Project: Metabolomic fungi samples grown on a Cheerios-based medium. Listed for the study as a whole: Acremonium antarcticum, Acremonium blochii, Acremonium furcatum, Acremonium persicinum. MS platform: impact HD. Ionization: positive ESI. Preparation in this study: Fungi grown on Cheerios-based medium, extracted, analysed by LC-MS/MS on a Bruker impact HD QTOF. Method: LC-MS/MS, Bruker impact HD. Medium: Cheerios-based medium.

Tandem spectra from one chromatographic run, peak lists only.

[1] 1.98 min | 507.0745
dominant (> 60 %) | 247.021
minor (5–25 %) | 248.024, 265.032
trace (≤ 5 %) | 207.027, 266.034, 385.050

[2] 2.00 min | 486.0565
dominant (> 60 %) | 207.029, 247.021
major (25–60 %) | 265.030
minor (5–25 %) | 179.034, 208.034, 231.027, 240.027, 247.057, 253.020, 397.971

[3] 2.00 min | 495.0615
dominant (> 60 %) | 207.029
minor (5–25 %) | 179.033, 208.033, 225.038, 240.029, 253.020, 267.120, 368.042, 386.053, 484.979

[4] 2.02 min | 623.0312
dominant (> 60 %) | 540.006, 623.032
major (25–60 %) | 477.989, 558.018
minor (5–25 %) | 207.028, 253.019, 393.971, 455.989, 475.994, 541.007

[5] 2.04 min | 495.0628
dominant (> 60 %) | 207.029
minor (5–25 %) | 178.050, 179.034, 208.034, 251.124, 253.103, 296.968, 397.971, 459.003, 484.982

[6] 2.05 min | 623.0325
dominant (> 60 %) | 540.006, 623.032
major (25–60 %) | 477.990, 558.015
minor (5–25 %) | 207.029, 393.971, 413.977, 415.972, 455.986, 475.993

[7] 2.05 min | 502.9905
dominant (> 60 %) | 247.021
major (25–60 %) | 207.028, 265.032
minor (5–25 %) | 232.056, 296.971, 397.971, 414.973, 440.954
trace (≤ 5 %) | 278.961, 484.981

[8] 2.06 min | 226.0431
dominant (> 60 %) | 165.018, 179.034
major (25–60 %) | 207.029
minor (5–25 %) | 123.044, 137.023, 161.023, 166.021, 180.036, 208.033
trace (≤ 5 %) | 136.015

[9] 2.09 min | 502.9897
dominant (> 60 %) | 247.021
major (25–60 %) | 207.028
minor (5–25 %) | 232.059, 265.032, 296.967, 397.970, 414.974, 440.953
trace (≤ 5 %) | 388.997, 441.958

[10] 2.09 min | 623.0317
dominant (> 60 %) | 540.006, 623.031
major (25–60 %) | 477.989
minor (5–25 %) | 207.029, 253.019, 393.971, 415.971, 455.988, 475.992, 558.016

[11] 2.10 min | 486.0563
dominant (> 60 %) | 207.028, 247.021
major (25–60 %) | 265.031
minor (5–25 %) | 179.033, 208.034, 232.058, 247.055, 248.026, 397.972, 459.006

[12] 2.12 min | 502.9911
dominant (> 60 %) | 247.021
major (25–60 %) | 207.028, 265.031
minor (5–25 %) | 232.058, 296.968, 397.968, 414.973, 440.953, 484.981
trace (≤ 5 %) | 179.032

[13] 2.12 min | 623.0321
dominant (> 60 %) | 540.005, 623.032
major (25–60 %) | 207.029, 477.990, 558.016
minor (5–25 %) | 253.018, 393.969, 413.977, 455.988, 475.993

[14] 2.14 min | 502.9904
dominant (> 60 %) | 247.021
major (25–60 %) | 207.029, 265.033, 440.953
minor (5–25 %) | 232.057, 268.974, 296.969, 397.973, 414.977, 441.961

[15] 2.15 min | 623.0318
dominant (> 60 %) | 540.004, 623.032
major (25–60 %) | 477.989, 558.016
minor (5–25 %) | 207.029, 393.970, 413.977, 415.973, 455.986, 475.993

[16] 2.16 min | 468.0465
dominant (> 60 %) | 207.029, 247.021
minor (5–25 %) | 218.035, 225.107, 227.024, 231.022, 240.030, 244.010, 247.058, 253.018

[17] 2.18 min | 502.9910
dominant (> 60 %) | 247.021
major (25–60 %) | 207.030, 414.978, 440.956
minor (5–25 %) | 179.035, 265.034, 296.970, 342.991, 397.971, 441.958

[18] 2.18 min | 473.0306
dominant (> 60 %) | 207.029, 349.030, 367.040
major (25–60 %) | 247.021, 385.051
minor (5–25 %) | 247.055, 350.034, 368.039, 386.023, 386.051

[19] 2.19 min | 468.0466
dominant (> 60 %) | 207.028, 247.022
major (25–60 %) | 218.035, 225.113, 253.021
minor (5–25 %) | 208.030, 231.023, 240.029, 255.020, 267.122

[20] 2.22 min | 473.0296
dominant (> 60 %) | 349.030, 367.039
major (25–60 %) | 207.027, 247.023, 350.037, 385.051
minor (5–25 %) | 247.057, 358.047, 368.040, 386.017

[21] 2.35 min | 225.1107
dominant (> 60 %) | 165.018, 179.033
major (25–60 %) | 207.027
minor (5–25 %) | 91.052, 123.079, 137.022, 151.039, 161.025, 164.045, 179.070

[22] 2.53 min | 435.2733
dominant (> 60 %) | 163.039, 207.029
major (25–60 %) | 150.077, 179.035, 191.033, 209.044, 218.140
minor (5–25 %) | 181.048, 192.041, 285.040

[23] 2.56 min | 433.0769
dominant (> 60 %) | 163.039
major (25–60 %) | 191.034, 207.029, 209.044, 218.141
minor (5–25 %) | 150.077, 179.033, 181.049, 192.040, 285.039

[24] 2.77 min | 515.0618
dominant (> 60 %) | 207.029
major (25–60 %) | 241.005, 243.006, 273.019
minor (5–25 %) | 146.060, 179.033, 208.032, 245.005, 255.008, 275.017

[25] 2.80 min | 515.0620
dominant (> 60 %) | 207.029
major (25–60 %) | 241.006, 243.005, 273.020
minor (5–25 %) | 146.060, 179.034, 208.033, 245.007, 255.008, 275.016

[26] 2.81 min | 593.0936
dominant (> 60 %) | 207.028
minor (5–25 %) | 156.011, 179.035, 208.031, 285.021, 317.066, 327.047, 345.058, 369.061, 387.071

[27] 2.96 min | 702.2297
dominant (> 60 %) | 191.034, 284.140
major (25–60 %) | 130.064, 163.039, 341.065, 401.087
minor (5–25 %) | 192.038, 193.049, 285.142, 402.091

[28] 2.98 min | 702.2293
dominant (> 60 %) | 191.034, 284.140
major (25–60 %) | 130.065, 163.039, 341.065, 401.087
minor (5–25 %) | 193.049, 285.143, 383.077, 402.091

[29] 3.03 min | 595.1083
dominant (> 60 %) | 207.029
major (25–60 %) | 371.076
minor (5–25 %) | 165.016, 179.033, 208.032, 329.067, 353.065, 372.080, 399.074, 559.086

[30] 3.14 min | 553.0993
dominant (> 60 %) | 207.028, 329.065
minor (5–25 %) | 165.017, 179.033, 208.032, 301.070, 330.069, 347.076
trace (≤ 5 %) | 283.060, 329.156

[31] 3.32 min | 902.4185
dominant (> 60 %) | 304.166
major (25–60 %) | 159.091, 287.139, 566.298
minor (5–25 %) | 235.144, 263.139, 305.169, 449.219, 467.229, 567.301

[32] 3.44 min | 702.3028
dominant (> 60 %) | 366.182
major (25–60 %) | 321.160
minor (5–25 %) | 235.144, 310.191, 322.163, 338.187, 339.190, 348.171, 367.185
trace (≤ 5 %) | 176.107

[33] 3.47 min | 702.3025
dominant (> 60 %) | 366.182
minor (5–25 %) | 235.144, 310.191, 321.160, 322.164, 338.187, 348.171, 367.185
trace (≤ 5 %) | 319.118, 339.190

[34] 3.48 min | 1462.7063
dominant (> 60 %) | 366.181
minor (5–25 %) | 367.185, 372.145, 731.356, 732.361
trace (≤ 5 %) | 348.171, 368.186, 373.148

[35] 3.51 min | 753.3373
dominant (> 60 %) | 293.102, 315.084, 366.182, 388.164
major (25–60 %) | 389.168
minor (5–25 %) | 200.106, 219.064, 235.148, 316.087, 367.186

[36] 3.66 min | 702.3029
dominant (> 60 %) | 366.182
major (25–60 %) | 341.100
minor (5–25 %) | 200.106, 298.120, 301.108, 319.117, 321.160, 338.186, 348.171, 367.184

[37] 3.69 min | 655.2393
dominant (> 60 %) | 359.111
minor (5–25 %) | 341.100, 360.114
trace (≤ 5 %) | 317.099, 319.118, 342.103, 361.117, 366.181

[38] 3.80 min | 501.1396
dominant (> 60 %) | 175.075, 219.066
major (25–60 %) | 163.039
minor (5–25 %) | 176.079, 191.034, 207.065, 220.068, 247.097, 257.082, 275.092

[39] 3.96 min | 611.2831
dominant (> 60 %) | 207.065
major (25–60 %) | 277.143
minor (5–25 %) | 275.129, 295.155, 303.123, 321.131
trace (≤ 5 %) | 208.071, 219.065, 272.069, 291.051

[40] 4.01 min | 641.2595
dominant (> 60 %) | 207.065
major (25–60 %) | 256.165, 275.128, 303.123, 321.133
minor (5–25 %) | 128.070, 185.129, 261.041, 343.112, 391.234

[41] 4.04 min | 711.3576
dominant (> 60 %) | 343.115, 391.232
minor (5–25 %) | 344.118, 392.236
trace (≤ 5 %) | 97.065, 123.041, 207.065, 341.158, 345.121, 393.236

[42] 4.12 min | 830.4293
dominant (> 60 %) | 830.431
minor (5–25 %) | 318.107, 499.253, 501.270, 812.421, 813.417
trace (≤ 5 %) | 353.151, 497.264, 501.229, 622.393

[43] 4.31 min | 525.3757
dominant (> 60 %) | 171.077, 199.216, 236.149
major (25–60 %) | 143.082, 182.189, 207.029, 225.196, 331.196, 504.331, 505.337

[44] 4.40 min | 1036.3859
dominant (> 60 %) | 238.123, 239.119, 256.133, 257.130
major (25–60 %) | 508.224
minor (5–25 %) | 224.107, 225.104, 240.122, 252.102, 509.227

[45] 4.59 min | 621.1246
dominant (> 60 %) | 540.006
major (25–60 %) | 477.990, 483.069, 511.069, 539.060, 558.017
minor (5–25 %) | 455.987, 469.054, 475.993, 571.089

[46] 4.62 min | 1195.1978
dominant (> 60 %) | 589.098
major (25–60 %) | 590.101
minor (5–25 %) | 231.029, 259.060, 275.055, 287.055, 529.078, 561.104, 571.088, 591.106

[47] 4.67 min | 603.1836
dominant (> 60 %) | 245.092
major (25–60 %) | 217.097, 245.044, 293.096
minor (5–25 %) | 218.102, 231.029, 246.096, 275.055, 277.065, 313.155

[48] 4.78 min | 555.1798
dominant (> 60 %) | 217.098, 245.092
major (25–60 %) | 123.041, 497.090
minor (5–25 %) | 123.080, 137.058, 181.083, 237.110, 277.062, 306.282

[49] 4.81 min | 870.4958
dominant (> 60 %) | 418.176
major (25–60 %) | 346.174, 436.189, 445.246, 638.385
minor (5–25 %) | 199.106, 419.178, 539.320, 554.260, 555.273

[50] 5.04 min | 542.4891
dominant (> 60 %) | 200.164, 542.489
minor (5–25 %) | 123.040, 134.044, 182.152, 201.169, 237.014, 326.303, 393.314, 539.319

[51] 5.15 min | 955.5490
dominant (> 60 %) | 300.192, 346.176, 445.245
major (25–60 %) | 360.192, 446.247, 542.300, 624.370, 841.482
minor (5–25 %) | 397.245, 482.299

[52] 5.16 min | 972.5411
dominant (> 60 %) | 334.178, 346.176, 360.193, 445.244
major (25–60 %) | 300.192, 320.161, 431.229, 538.266, 542.299, 897.459

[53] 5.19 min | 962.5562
dominant (> 60 %) | 300.192, 346.176, 445.245
major (25–60 %) | 334.177, 360.192, 446.247, 542.299, 638.388, 841.483
minor (5–25 %) | 482.298

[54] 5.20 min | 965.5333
dominant (> 60 %) | 300.192, 346.176, 445.245
major (25–60 %) | 334.176, 360.192, 542.298, 638.388
minor (5–25 %) | 446.248, 528.283, 841.483

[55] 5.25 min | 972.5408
dominant (> 60 %) | 334.176, 445.245
major (25–60 %) | 346.176, 360.192, 516.283, 542.298, 624.373, 841.482
minor (5–25 %) | 335.179, 446.248

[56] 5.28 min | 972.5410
dominant (> 60 %) | 334.176, 445.245
major (25–60 %) | 346.176, 360.192, 516.282, 542.298, 624.372
minor (5–25 %) | 397.246, 446.248, 841.482

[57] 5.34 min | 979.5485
dominant (> 60 %) | 334.177, 445.245
major (25–60 %) | 346.176, 360.192, 542.298, 638.388
minor (5–25 %) | 335.180, 446.248, 516.283, 841.481

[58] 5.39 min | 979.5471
dominant (> 60 %) | 334.177, 346.175, 445.244
major (25–60 %) | 360.193, 542.295, 624.374
minor (5–25 %) | 199.109, 397.244, 446.245, 638.386

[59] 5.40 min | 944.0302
dominant (> 60 %) | 277.155
major (25–60 %) | 346.176, 360.192, 445.244, 624.372
minor (5–25 %) | 199.107, 278.158, 397.243, 446.248, 542.298

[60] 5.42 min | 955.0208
dominant (> 60 %) | 277.154, 445.246
major (25–60 %) | 278.155, 346.175, 360.194, 840.427, 841.429
minor (5–25 %) | 377.319, 446.252, 638.393
